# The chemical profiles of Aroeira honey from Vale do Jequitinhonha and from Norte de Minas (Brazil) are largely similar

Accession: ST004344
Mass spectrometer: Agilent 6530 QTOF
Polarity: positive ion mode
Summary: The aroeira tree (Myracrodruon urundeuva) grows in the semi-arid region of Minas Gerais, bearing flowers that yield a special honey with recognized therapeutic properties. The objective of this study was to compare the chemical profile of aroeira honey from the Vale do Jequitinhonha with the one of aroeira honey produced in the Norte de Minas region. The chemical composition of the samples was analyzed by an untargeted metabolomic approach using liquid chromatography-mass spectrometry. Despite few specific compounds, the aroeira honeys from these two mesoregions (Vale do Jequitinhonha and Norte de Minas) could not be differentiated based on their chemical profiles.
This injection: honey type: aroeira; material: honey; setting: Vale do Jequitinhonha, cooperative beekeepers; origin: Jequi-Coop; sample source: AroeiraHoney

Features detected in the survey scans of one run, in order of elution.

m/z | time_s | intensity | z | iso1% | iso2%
547.332 | 642 | 1.0e3 | - | - | -
133.065 | 642 | 4.2e3 | - | - | -
151.075 | 642 | 3.2e3 | - | - | -
353.156 | 642 | 2.7e3 | - | - | -
219.060 | 642 | 2.6e3 | - | - | -
135.080 | 642 | 2.5e3 | - | - | -
335.099 | 642 | 2.5e3 | - | - | -
220.095 | 642 | 1.5e3 | - | - | -
281.093 | 642 | 1.2e3 | - | - | -
118.041 | 642 | 1.2e3 | - | - | -
103.054 | 642 | 1.1e3 | - | - | -
296.151 | 642 | 1.1e3 | - | - | -
145.074 | 642 | 1.0e3 | - | - | -
281.035 | 643 | 3.7e3 | - | - | -
207.033 | 643 | 3.6e3 | - | - | -
109.067 | 643 | 3.1e3 | - | - | -
369.150 | 643 | 3.0e3 | 1 | 33 | -
265.056 | 643 | 2.3e3 | - | - | -
119.049 | 643 | 1.8e3 | - | - | -
401.175 | 643 | 1.6e3 | - | - | -
281.089 | 643 | 1.3e3 | - | - | -
333.003 | 643 | 1.2e3 | - | - | -
109.012 | 643 | 1.2e3 | - | - | -
108.056 | 643 | 1.1e3 | - | - | -
107.052 | 643 | 1.0e3 | - | - | -
240.972 | 643 | 1.0e3 | - | - | -
279.123 | 643 | 1.0e3 | - | - | -
223.005 | 643 | 3.5e3 | - | - | -
134.071 | 643 | 2.0e3 | - | - | -
161.060 | 643 | 1.9e3 | - | - | -
150.126 | 643 | 1.4e3 | - | - | -
107.049 | 643 | 1.1e3 | - | - | -
190.051 | 643 | 1.0e3 | - | - | -
179.143 | 644 | 3.2e3 | - | - | -
189.064 | 644 | 1.6e3 | - | - | -
113.962 | 644 | 1.3e3 | - | - | -
303.147 | 644 | 1.3e3 | - | - | -
251.001 | 644 | 1.1e3 | - | - | -
211.027 | 644 | 1.3e3 | - | - | -
124.992 | 644 | 1.0e3 | - | - | -
